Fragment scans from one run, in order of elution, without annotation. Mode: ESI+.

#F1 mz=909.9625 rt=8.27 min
major (>15%) | 909.9620
minor (<15%) | 87.0455; 99.0814; 117.0910; 157.1228; 175.1331; 233.1753; 496.3294; 861.2648; 861.5995

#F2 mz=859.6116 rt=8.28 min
major (>15%) | 409.2685; 438.2879; 467.3102; 496.3308; 525.3519; 554.3725; 583.3961; 856.5906; 856.9271; 857.2605

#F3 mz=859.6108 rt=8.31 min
major (>15%) | 117.0909; 409.2666; 438.2882; 467.3082; 496.3290; 525.3536; 554.3711; 856.5919; 856.9232; 857.2598

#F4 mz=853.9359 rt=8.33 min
major (>15%) | 117.0910; 380.2471; 409.2662; 438.2882; 467.3093; 496.3310; 496.8328; 525.3506; 554.3730; 583.3937

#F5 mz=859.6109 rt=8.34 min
major (>15%) | 409.2679; 438.2883; 467.3102; 496.3303; 525.3515; 554.3741; 583.3917; 612.4164; 856.5919; 856.9249

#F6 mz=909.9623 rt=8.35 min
major (>15%) | 909.9623
minor (<15%) | 117.0908; 157.1215; 175.1331; 233.1748; 453.2938; 496.8377; 627.4163; 860.9340; 861.2628

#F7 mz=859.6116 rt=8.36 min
major (>15%) | 409.2662; 438.2884; 467.3087; 496.3316; 525.3513; 554.3710; 612.4153; 856.5920; 856.9271; 857.2586

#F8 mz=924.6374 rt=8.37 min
major (>15%) | 924.6372
minor (<15%) | 115.0770; 157.1231; 175.1326; 233.1734; 355.0690; 371.1032; 554.3683; 861.2655; 895.6211

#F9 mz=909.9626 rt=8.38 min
major (>15%) | 909.9621
minor (<15%) | 117.0910; 157.1216; 175.1340; 438.2871; 496.3316; 511.3368; 525.3492; 569.3787; 861.2562

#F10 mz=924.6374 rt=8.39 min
major (>15%) | 924.6367
minor (<15%) | 99.0814; 115.0767; 117.0900; 157.1233; 175.1333; 233.1741; 533.3463; 860.9308; 861.2608

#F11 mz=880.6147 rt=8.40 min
major (>15%) | 860.9269; 861.2584; 861.5972; 880.6102
minor (<15%) | 117.0913; 175.1329; 233.1744; 861.9366; 876.9394; 877.2780

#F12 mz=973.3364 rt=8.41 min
major (>15%) | 973.3354
minor (<15%) | 99.0806; 115.0744; 117.0925; 157.1219; 175.1331; 233.1746; 671.4474; 861.2623; 969.6691

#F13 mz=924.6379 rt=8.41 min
major (>15%) | 924.6389
minor (<15%) | 99.0810; 117.0912; 157.1208; 186.1248; 233.1743; 525.8508; 860.9278; 861.2656; 861.5953

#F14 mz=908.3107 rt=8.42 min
major (>15%) | 117.0906; 157.1228; 175.1327; 525.3497; 861.2656; 904.9557; 905.2897; 905.6270; 905.9582; 906.2891

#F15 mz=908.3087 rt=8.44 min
major (>15%) | 99.0816; 117.0913; 175.1326; 233.1735; 467.3094; 861.6015; 904.9531; 905.2908; 905.6238; 905.9564

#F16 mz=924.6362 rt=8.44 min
major (>15%) | 924.6376
minor (<15%) | 99.0809; 117.0918; 157.1232; 175.1333; 233.1756; 861.2645; 895.2811; 895.6112; 920.6333

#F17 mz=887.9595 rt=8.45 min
major (>15%) | 117.0913; 157.1219; 175.1344; 233.1750; 438.2891; 496.3318; 518.3412; 861.2641; 861.5964; 885.9421

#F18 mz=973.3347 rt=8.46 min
major (>15%) | 973.3358
minor (<15%) | 99.0800; 117.0919; 233.1746; 548.3530; 635.4277; 909.9585; 924.6447; 943.9915; 969.6768

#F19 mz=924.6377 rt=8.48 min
major (>15%) | 924.6358
minor (<15%) | 117.0909; 157.1218; 175.1336; 186.1260; 233.1757; 861.2620; 861.5972; 894.9477; 895.2877

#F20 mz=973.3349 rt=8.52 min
major (>15%) | 973.3364
minor (<15%) | 99.0810; 115.0773; 117.0910; 175.1333; 233.1760; 496.3381; 895.2856; 909.6262; 969.6594

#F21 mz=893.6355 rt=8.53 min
major (>15%) | 115.0759; 117.0906; 157.1217; 175.1337; 233.1738; 496.3324; 890.2794; 890.6151; 890.9500; 891.2838

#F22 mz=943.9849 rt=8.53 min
major (>15%) | 943.9858
minor (<15%) | 115.0772; 117.0901; 175.1331; 233.1750; 861.2578; 861.5988; 895.6165; 924.2972; 939.9750

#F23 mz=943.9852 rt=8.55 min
major (>15%) | 943.9834
minor (<15%) | 99.0808; 115.0754; 117.0912; 157.1205; 175.1304; 233.1720; 861.5929; 895.6261; 939.9888

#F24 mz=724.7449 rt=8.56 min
major (>15%) | 724.7422
minor (<15%) | 99.0811; 108.0860; 175.1334; 438.2926; 467.3087; 583.3961; 721.2348; 721.4886; 721.7437

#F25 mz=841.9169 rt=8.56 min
major (>15%) | 175.1333; 841.9169
minor (<15%) | 99.0803; 108.0854; 115.0769; 117.0911; 186.1245; 233.1741; 438.2902; 563.3785

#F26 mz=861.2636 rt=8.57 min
major (>15%) | 861.2632
minor (<15%) | 409.2676; 438.2876; 467.3091; 496.3304; 496.8327; 525.3517; 554.3721; 583.3939; 612.4128

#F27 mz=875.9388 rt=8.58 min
major (>15%) | 875.9398
minor (<15%) | 117.0918; 175.1333; 438.2896; 467.3093; 496.3333; 525.3543; 583.3945; 612.4131; 612.9172

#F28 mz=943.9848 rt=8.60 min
major (>15%) | 943.9836
minor (<15%) | 99.0802; 117.0918; 157.1209; 175.1331; 233.1758; 861.2628; 895.2825; 895.6197; 940.3181

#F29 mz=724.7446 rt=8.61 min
major (>15%) | 724.7421
minor (<15%) | 108.0860; 117.0912; 175.1331; 186.1236; 438.2863; 496.3315; 554.3714; 721.4934; 721.7285

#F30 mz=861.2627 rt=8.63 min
major (>15%) | 861.2625
minor (<15%) | 380.2451; 409.2680; 438.2859; 467.3085; 496.3301; 525.3516; 554.3697; 583.3908; 612.4155

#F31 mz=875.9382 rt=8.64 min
major (>15%) | 875.9375
minor (<15%) | 117.0918; 175.1332; 409.2675; 438.2873; 467.3087; 496.3300; 525.3515; 525.8478; 554.3724

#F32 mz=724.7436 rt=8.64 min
major (>15%) | 724.7427
minor (<15%) | 117.0904; 186.1220; 233.1777; 438.2942; 467.3051; 583.3915; 641.4303; 721.2372; 721.4844

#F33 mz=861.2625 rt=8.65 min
major (>15%) | 861.2628
minor (<15%) | 117.0909; 409.2684; 438.2879; 467.3097; 496.3278; 496.8336; 525.3508; 554.3735; 583.3942

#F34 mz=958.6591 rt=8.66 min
major (>15%) | 958.6601
minor (<15%) | 99.0818; 115.0746; 117.0922; 175.1333; 467.3086; 894.9542; 895.2836; 909.6296; 909.9593

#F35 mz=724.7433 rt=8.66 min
major (>15%) | 724.7424
minor (<15%) | 99.0809; 117.0910; 175.1336; 438.2861; 467.3134; 721.2369; 721.4916; 721.7388; 721.9914

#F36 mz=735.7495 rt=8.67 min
major (>15%) | 735.7482
minor (<15%) | 87.0432; 117.0919; 137.1067; 175.1339; 186.1209; 496.8337; 583.3961; 732.2433; 733.0002

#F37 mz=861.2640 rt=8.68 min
major (>15%) | 861.2651
minor (<15%) | 117.0914; 409.2673; 438.2877; 467.3071; 496.3316; 525.3512; 554.3729; 583.3938; 612.4144

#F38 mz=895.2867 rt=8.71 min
major (>15%) | 895.2866
minor (<15%) | 117.0915; 157.1228; 175.1321; 233.1745; 438.2907; 467.3111; 496.3306; 525.3525; 554.3704

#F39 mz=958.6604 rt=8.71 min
major (>15%) | 958.6608
minor (<15%) | 99.0800; 115.0776; 117.0905; 157.1220; 525.3538; 526.3480; 909.9583; 910.3027; 957.0108

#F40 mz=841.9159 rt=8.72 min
major (>15%) | 841.9153
minor (<15%) | 115.0762; 117.0910; 137.1069; 157.1214; 175.1326; 186.1217; 233.1735; 467.8151; 795.5431

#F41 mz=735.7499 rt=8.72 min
major (>15%) | 735.7494
minor (<15%) | 117.0907; 157.1238; 175.1339; 313.1991; 435.9500; 438.2861; 467.8099; 496.3301; 642.4238

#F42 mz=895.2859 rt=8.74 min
major (>15%) | 895.2857
minor (<15%) | 117.0914; 175.1338; 409.2668; 438.2896; 460.3004; 467.3104; 496.3339; 525.3525; 554.3729

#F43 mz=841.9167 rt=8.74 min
major (>15%) | 841.9162
minor (<15%) | 108.0851; 115.0767; 117.0900; 175.1322; 233.1747; 447.2934; 467.3013; 496.3324; 525.3562

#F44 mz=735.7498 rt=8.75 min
major (>15%) | 735.7496
minor (<15%) | 117.0905; 175.1351; 233.1738; 409.2678; 496.8363; 525.3488; 583.4012; 612.4097; 732.4879

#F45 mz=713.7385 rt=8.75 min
major (>15%) | 713.7354
minor (<15%) | 157.1219; 175.1321; 186.1254; 233.1797; 291.2159; 547.3582; 710.2273; 710.4860; 710.7337

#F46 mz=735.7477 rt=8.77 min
major (>15%) | 735.7489
minor (<15%) | 117.0924; 175.1311; 380.2382; 389.2527; 467.3039; 496.8356; 554.3731; 583.8922; 663.4598

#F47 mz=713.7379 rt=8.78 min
major (>15%) | 713.7367
minor (<15%) | 108.0860; 117.0921; 137.1077; 409.2606; 446.2782; 496.3250; 554.3760; 710.2277; 710.7217

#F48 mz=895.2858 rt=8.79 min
major (>15%) | 895.2857
minor (<15%) | 117.0910; 157.1217; 175.1328; 438.2905; 460.3042; 467.3096; 467.8132; 496.3302; 525.3517

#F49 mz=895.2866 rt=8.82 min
major (>15%) | 895.2862
minor (<15%) | 99.0807; 117.0915; 157.1230; 233.1747; 467.3089; 496.3304; 525.3521; 554.3710; 583.3937

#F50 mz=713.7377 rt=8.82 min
major (>15%) | 713.7358
minor (<15%) | 117.0913; 186.1230; 233.1746; 388.2430; 409.2634; 445.2927; 496.3242; 710.2288; 710.4833

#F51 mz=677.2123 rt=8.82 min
major (>15%) | 677.2118
minor (<15%) | 108.0859; 137.1065; 175.1318; 186.1269; 409.2714; 438.2869; 496.3307; 518.3444; 583.3828

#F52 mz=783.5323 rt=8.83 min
major (>15%) | 783.5317
minor (<15%) | 117.0926; 157.1031; 157.1208; 186.1242; 233.1729; 438.2844; 496.3189; 496.8414; 641.4407

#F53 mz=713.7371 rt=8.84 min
major (>15%) | 713.7363
minor (<15%) | 115.0752; 117.0904; 175.1324; 186.1270; 389.2463; 496.3284; 554.3683; 583.3944; 710.7308

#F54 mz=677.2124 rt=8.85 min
major (>15%) | 677.2113
minor (<15%) | 108.0883; 175.1318; 409.2627; 409.7654; 438.2928; 460.3041; 554.3766; 576.3816; 673.7075

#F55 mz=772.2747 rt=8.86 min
major (>15%) | 772.2725
minor (<15%) | 99.0803; 117.0912; 175.1323; 438.2890; 496.3290; 525.3464; 612.4195; 768.7603; 769.5201

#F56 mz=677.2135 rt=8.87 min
major (>15%) | 677.2126
minor (<15%) | 175.1353; 380.2455; 416.2738; 447.2901; 467.3058; 496.3296; 518.3414; 612.4196; 673.9505

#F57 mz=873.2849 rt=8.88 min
major (>15%) | 409.2675; 438.2890; 467.3080; 496.3285; 525.3496; 554.3716; 583.3907; 870.9322; 871.2703; 871.6042

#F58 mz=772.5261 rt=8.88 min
major (>15%) | 772.5261
minor (<15%) | 115.0760; 117.0910; 157.1226; 175.1327; 467.8059; 525.3564; 767.5111; 769.5221; 770.2148

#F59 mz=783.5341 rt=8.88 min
major (>15%) | 783.5362
minor (<15%) | 117.0947; 157.1200; 186.1254; 438.2871; 467.3051; 496.3340; 525.3517; 525.8503; 621.4059

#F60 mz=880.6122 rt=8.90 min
major (>15%) | 880.6110
minor (<15%) | 117.0913; 175.1333; 438.2870; 467.3111; 525.3536; 860.9291; 861.2624; 861.5996; 876.9395

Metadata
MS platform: impact HD
Run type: blank
Data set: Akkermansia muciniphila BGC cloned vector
